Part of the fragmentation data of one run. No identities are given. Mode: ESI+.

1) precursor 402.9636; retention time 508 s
# mass/charge | norm. int.
81.070 | 2
149.045 | 3
283.262 | 100
284.265 | 14
402.964 | 43

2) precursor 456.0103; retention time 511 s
# mass/charge | norm. int.
402.963 | 100
403.964 | 28
404.942 | 16
405.943 | 5

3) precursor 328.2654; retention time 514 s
# mass/charge | norm. int.
75.027 | 100
76.026 | 5
93.037 | 39
98.984 | 44
117.073 | 22
242.229 | 2
286.218 | 11
304.230 | 21

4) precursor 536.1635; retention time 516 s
# mass/charge | norm. int.
73.047 | 10
100.887 | 5
104.107 | 6
123.150 | 6
129.059 | 5
149.045 | 35
167.056 | 22
176.927 | 6
178.041 | 5
184.074 | 11
191.244 | 6
192.866 | 6
221.084 | 6
260.999 | 6
281.050 | 39
299.061 | 100
300.060 | 10
344.975 | 12
455.756 | 6
469.780 | 8
489.024 | 7

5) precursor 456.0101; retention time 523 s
# mass/charge | norm. int.
187.032 | 2
402.963 | 100
403.963 | 29
404.943 | 13

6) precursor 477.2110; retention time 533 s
# mass/charge | norm. int.
72.921 | 4
74.097 | 100
93.943 | 4
233.083 | 4
324.226 | 5
344.104 | 27
372.096 | 99
373.100 | 26

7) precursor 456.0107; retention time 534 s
# mass/charge | norm. int.
402.963 | 100
403.964 | 27
404.942 | 11
405.943 | 3

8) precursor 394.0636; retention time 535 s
# mass/charge | norm. int.
149.023 | 2
268.977 | 100
269.978 | 20
286.988 | 3
326.964 | 2
341.015 | 6
344.975 | 28
345.975 | 9
359.026 | 17
376.256 | 15
377.261 | 4

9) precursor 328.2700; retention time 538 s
# mass/charge | norm. int.
75.027 | 100
76.026 | 3
93.037 | 29
93.071 | 3
98.984 | 51
117.073 | 31
174.993 | 2
286.219 | 14
304.230 | 20
305.233 | 3

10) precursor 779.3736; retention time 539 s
# mass/charge | norm. int.
316.107 | 2
344.101 | 13
372.096 | 100
373.099 | 11
376.258 | 3

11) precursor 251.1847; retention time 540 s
# mass/charge | norm. int.
59.050 | 53
63.945 | 2
81.071 | 3
90.021 | 3
95.086 | 4
97.102 | 3
98.984 | 16
101.060 | 4
109.100 | 3
120.057 | 7
124.112 | 3
135.117 | 5
149.023 | 100
150.026 | 4
177.055 | 4
194.941 | 7
208.207 | 4
233.190 | 3

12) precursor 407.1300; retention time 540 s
# mass/charge | norm. int.
305.081 | 2
317.111 | 2
318.114 | 5
331.084 | 6
344.102 | 5
345.104 | 8
346.107 | 36
347.110 | 6
372.097 | 6
373.099 | 10
374.102 | 100
375.105 | 20
376.257 | 5

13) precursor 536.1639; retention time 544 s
# mass/charge | norm. int.
72.919 | 9
73.047 | 12
118.044 | 8
149.045 | 39
167.055 | 15
167.836 | 8
175.884 | 10
223.062 | 10
239.096 | 11
281.050 | 51
299.061 | 100
300.062 | 16
344.975 | 12
359.029 | 11
484.384 | 10

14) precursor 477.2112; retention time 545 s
# mass/charge | norm. int.
74.097 | 55
75.884 | 6
81.888 | 5
98.922 | 6
282.092 | 7
306.246 | 7
344.103 | 7
372.096 | 100
373.099 | 12

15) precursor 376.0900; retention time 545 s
# mass/charge | norm. int.
188.033 | 5
190.050 | 3
209.128 | 3
226.216 | 2
292.200 | 3
293.185 | 8
302.185 | 9
316.071 | 100
317.074 | 14
358.247 | 3
376.095 | 6

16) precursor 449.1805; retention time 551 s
# mass/charge | norm. int.
74.097 | 13
316.106 | 4
344.101 | 23
345.107 | 3
372.096 | 100
373.100 | 20
376.261 | 3
443.393 | 2

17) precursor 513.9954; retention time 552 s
# mass/charge | norm. int.
51.943 | 4
68.894 | 5
90.026 | 5
113.940 | 6
460.950 | 100
461.952 | 35
478.960 | 13

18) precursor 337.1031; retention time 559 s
# mass/charge | norm. int.
54.011 | 5
69.070 | 7
72.921 | 6
75.873 | 5
76.924 | 6
83.062 | 6
95.085 | 7
114.092 | 11
114.838 | 6
123.116 | 7
149.023 | 11
249.079 | 11
249.982 | 7
272.095 | 14
299.061 | 11
308.901 | 13
337.103 | 100

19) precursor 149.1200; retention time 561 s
# mass/charge | norm. int.
59.050 | 15
65.039 | 3
73.065 | 30
90.025 | 2
93.033 | 4
103.100 | 2
105.034 | 100
106.037 | 5
111.044 | 4
121.028 | 43
129.048 | 2

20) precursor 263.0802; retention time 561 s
# mass/charge | norm. int.
75.026 | 11
93.037 | 4
101.060 | 3
177.995 | 3
219.092 | 3
223.062 | 2
225.043 | 12
227.023 | 4
236.869 | 3
263.081 | 100

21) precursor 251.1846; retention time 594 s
# mass/charge | norm. int.
54.926 | 3
59.050 | 68
81.070 | 4
98.984 | 8
101.060 | 24
115.006 | 4
149.023 | 100
191.179 | 15

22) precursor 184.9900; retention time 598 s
# mass/charge | norm. int.
57.070 | 4
69.045 | 28
69.070 | 5
75.027 | 31
93.037 | 13
93.070 | 3
98.961 | 5
99.969 | 14
107.085 | 5
114.956 | 5
115.963 | 5
116.972 | 4
117.980 | 24
121.101 | 4
143.063 | 79
143.958 | 6
149.096 | 2
149.131 | 4
161.969 | 2
167.099 | 100
168.101 | 4
169.079 | 8

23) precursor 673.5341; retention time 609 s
# mass/charge | norm. int.
75.027 | 100
93.037 | 31
117.073 | 46
176.807 | 3
177.911 | 3
194.956 | 3
286.220 | 13
304.231 | 19
328.266 | 11
364.101 | 3
501.802 | 4
514.091 | 4
606.924 | 4

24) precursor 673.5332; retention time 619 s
# mass/charge | norm. int.
75.027 | 100
93.037 | 26
117.073 | 41
286.219 | 13
304.229 | 24
305.233 | 3
328.265 | 11
360.237 | 3

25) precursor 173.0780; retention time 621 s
# mass/charge | norm. int.
67.055 | 11
67.901 | 6
109.101 | 12
113.941 | 7
173.078 | 100

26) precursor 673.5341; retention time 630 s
# mass/charge | norm. int.
75.027 | 100
76.026 | 2
93.037 | 27
117.073 | 36
286.218 | 11
304.229 | 23
305.233 | 3
328.264 | 9

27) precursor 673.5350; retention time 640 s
# mass/charge | norm. int.
75.027 | 100
93.037 | 27
117.073 | 42
286.219 | 11
304.229 | 23
305.233 | 2
328.265 | 12

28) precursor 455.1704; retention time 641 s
# mass/charge | norm. int.
72.886 | 3
89.031 | 4
203.145 | 3
208.931 | 4
232.198 | 4
318.086 | 97
319.091 | 5
336.096 | 100
337.102 | 16
372.699 | 5
408.866 | 5

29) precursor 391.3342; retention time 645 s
# mass/charge | norm. int.
72.060 | 3
75.027 | 38
93.037 | 14
106.080 | 3
114.091 | 6
117.073 | 16
142.039 | 3
149.023 | 100
155.082 | 3
164.998 | 3
168.092 | 3
186.222 | 6
195.182 | 3
213.265 | 4
219.261 | 3
304.230 | 14
304.343 | 3

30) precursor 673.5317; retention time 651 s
# mass/charge | norm. int.
75.027 | 100
89.060 | 6
93.037 | 22
117.073 | 39
286.218 | 12
304.230 | 21
328.265 | 9
360.236 | 2

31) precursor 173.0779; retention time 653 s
# mass/charge | norm. int.
57.070 | 6
59.975 | 7
109.101 | 14
114.101 | 7
173.078 | 100

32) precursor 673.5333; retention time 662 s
# mass/charge | norm. int.
75.027 | 100
93.037 | 28
117.073 | 38
286.220 | 13
304.229 | 20
328.265 | 9
360.237 | 3

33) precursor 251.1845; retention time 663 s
# mass/charge | norm. int.
59.050 | 50
66.064 | 5
101.060 | 11
148.822 | 6
149.023 | 100
202.190 | 5
207.061 | 5

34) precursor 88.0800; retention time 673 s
# mass/charge | norm. int.
58.020 | 4
61.029 | 5
70.066 | 11
72.045 | 13
72.920 | 6
88.076 | 100

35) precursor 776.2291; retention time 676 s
# mass/charge | norm. int.
73.047 | 84
75.027 | 6
91.058 | 35
149.044 | 33
167.055 | 19
223.063 | 38
225.042 | 22
227.021 | 9
239.094 | 5
268.977 | 33
281.050 | 33
285.009 | 75
286.009 | 9
299.061 | 78
300.060 | 7
341.016 | 25
344.976 | 7
355.068 | 100
356.069 | 18
359.026 | 68
360.027 | 9
429.089 | 5

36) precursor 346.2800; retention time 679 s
# mass/charge | norm. int.
75.027 | 100
76.026 | 3
93.037 | 35
117.073 | 34
230.211 | 5
242.229 | 3
260.240 | 2
286.219 | 51
287.222 | 7
304.229 | 90
305.232 | 13

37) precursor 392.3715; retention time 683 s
# mass/charge | norm. int.
57.071 | 7
64.984 | 6
72.919 | 7
107.934 | 7
114.091 | 8
149.023 | 89
150.026 | 12
186.221 | 100
190.808 | 7
200.957 | 8
264.996 | 8
303.936 | 7
306.099 | 8
307.970 | 9
381.379 | 8

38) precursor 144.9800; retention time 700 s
# mass/charge | norm. int.
54.929 | 2
62.930 | 15
102.113 | 3
103.956 | 100
110.013 | 3
121.966 | 83
131.962 | 6

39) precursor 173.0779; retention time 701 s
# mass/charge | norm. int.
63.028 | 5
83.927 | 6
91.100 | 5
109.102 | 6
131.085 | 6
173.078 | 100

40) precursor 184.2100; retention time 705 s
# mass/charge | norm. int.
69.045 | 23
69.070 | 4
75.027 | 23
93.037 | 11
143.063 | 61
167.099 | 100
169.079 | 7

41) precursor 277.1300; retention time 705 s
# mass/charge | norm. int.
55.044 | 2
62.013 | 3
105.018 | 4
115.039 | 18
129.018 | 17
133.049 | 17
134.920 | 3
157.049 | 100
195.032 | 4

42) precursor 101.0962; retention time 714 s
# mass/charge | norm. int.
59.061 | 100
67.946 | 9
72.920 | 11
74.097 | 52

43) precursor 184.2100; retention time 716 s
# mass/charge | norm. int.
69.045 | 23
75.023 | 3
75.026 | 21
93.037 | 14
99.969 | 3
117.980 | 3
135.080 | 2
143.063 | 70
167.099 | 100
169.079 | 5
170.033 | 3
184.206 | 11

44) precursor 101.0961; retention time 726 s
# mass/charge | norm. int.
58.822 | 9
59.061 | 100
74.097 | 57

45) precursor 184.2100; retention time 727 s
# mass/charge | norm. int.
55.055 | 3
69.045 | 24
69.070 | 3
75.027 | 24
83.086 | 3
93.037 | 10
143.063 | 62
167.099 | 100
169.079 | 7

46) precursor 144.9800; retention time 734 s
# mass/charge | norm. int.
62.930 | 23
103.956 | 100
121.966 | 81
131.962 | 3
134.149 | 2
144.982 | 3

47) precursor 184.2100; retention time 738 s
# mass/charge | norm. int.
69.045 | 25
69.070 | 3
75.027 | 24
93.037 | 9
97.101 | 3
143.063 | 66
167.099 | 100
169.078 | 9

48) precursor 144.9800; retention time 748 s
# mass/charge | norm. int.
62.083 | 2
62.930 | 16
80.009 | 2
103.956 | 100
121.966 | 74
131.962 | 6

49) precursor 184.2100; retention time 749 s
# mass/charge | norm. int.
69.045 | 21
69.070 | 2
75.027 | 26
93.037 | 8
143.063 | 64
167.099 | 100
169.079 | 8

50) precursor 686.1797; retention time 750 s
# mass/charge | norm. int.
73.047 | 74
90.025 | 6
91.058 | 18
134.864 | 7
223.063 | 46
225.042 | 30
227.022 | 8
236.965 | 9
268.978 | 42
281.050 | 19
285.009 | 69
299.062 | 63
355.070 | 100
356.072 | 15
359.023 | 12
421.185 | 9
551.321 | 11
627.152 | 9

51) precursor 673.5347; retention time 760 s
# mass/charge | norm. int.
50.002 | 3
72.983 | 3
75.027 | 100
90.023 | 4
93.037 | 26
117.073 | 48
138.184 | 4
154.876 | 5
286.219 | 10
298.982 | 5
304.229 | 25
328.265 | 9
340.102 | 6

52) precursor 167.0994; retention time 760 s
# mass/charge | norm. int.
56.953 | 4
73.065 | 5
111.021 | 12
113.941 | 5
149.023 | 29
151.096 | 5
161.153 | 5
167.099 | 100

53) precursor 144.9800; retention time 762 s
# mass/charge | norm. int.
62.930 | 20
69.045 | 5
90.024 | 3
103.956 | 100
121.966 | 75
131.962 | 5

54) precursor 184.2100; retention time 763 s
# mass/charge | norm. int.
69.045 | 27
75.027 | 28
93.037 | 10
143.063 | 69
167.099 | 100
169.079 | 9

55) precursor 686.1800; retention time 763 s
# mass/charge | norm. int.
73.047 | 36
82.949 | 3
91.058 | 22
113.940 | 3
207.924 | 4
223.063 | 66
224.066 | 4
225.042 | 36
227.022 | 17
234.905 | 4
268.979 | 23
281.049 | 41
285.009 | 51
295.270 | 5
299.061 | 96
300.064 | 6
355.068 | 100
356.069 | 9
359.027 | 22
572.943 | 4
647.109 | 4
655.480 | 4

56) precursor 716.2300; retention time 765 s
# mass/charge | norm. int.
73.047 | 79
91.058 | 31
149.045 | 29
167.055 | 8
193.195 | 5
223.063 | 15
225.043 | 18
237.079 | 100
238.079 | 8
268.978 | 30
281.051 | 16
285.009 | 46
286.008 | 7
299.060 | 52
300.060 | 5
341.017 | 25
355.068 | 77
356.072 | 9
359.027 | 63
360.029 | 9
368.258 | 5
690.193 | 6

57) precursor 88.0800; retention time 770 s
# mass/charge | norm. int.
54.037 | 5
70.065 | 18
70.971 | 7
78.903 | 6
88.076 | 100

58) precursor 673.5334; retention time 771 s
# mass/charge | norm. int.
75.027 | 100
76.026 | 2
90.026 | 2
93.037 | 32
113.941 | 2
117.073 | 42
156.994 | 2
163.858 | 2
286.219 | 12
304.229 | 23
328.266 | 13
624.812 | 3

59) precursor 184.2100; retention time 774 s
# mass/charge | norm. int.
69.045 | 25
69.070 | 3
75.026 | 24
93.037 | 11
143.063 | 74
167.099 | 100
169.079 | 7
184.206 | 9

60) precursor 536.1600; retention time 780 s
# mass/charge | norm. int.
73.047 | 18
91.058 | 7
149.044 | 47
150.044 | 3
167.055 | 23
221.084 | 9
223.063 | 7
225.042 | 4
239.094 | 7
281.050 | 44
282.051 | 7
283.029 | 4
299.061 | 100
300.061 | 14
326.965 | 3
341.015 | 4
344.975 | 22
345.974 | 4
359.027 | 11
415.036 | 11
416.036 | 2

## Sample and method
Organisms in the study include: Bacteria, Fungi
Acquired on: Q Exactive Plus
Setting: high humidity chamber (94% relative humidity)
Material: building material coupon swab
Project: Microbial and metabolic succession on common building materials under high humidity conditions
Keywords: metabolomics, built environment
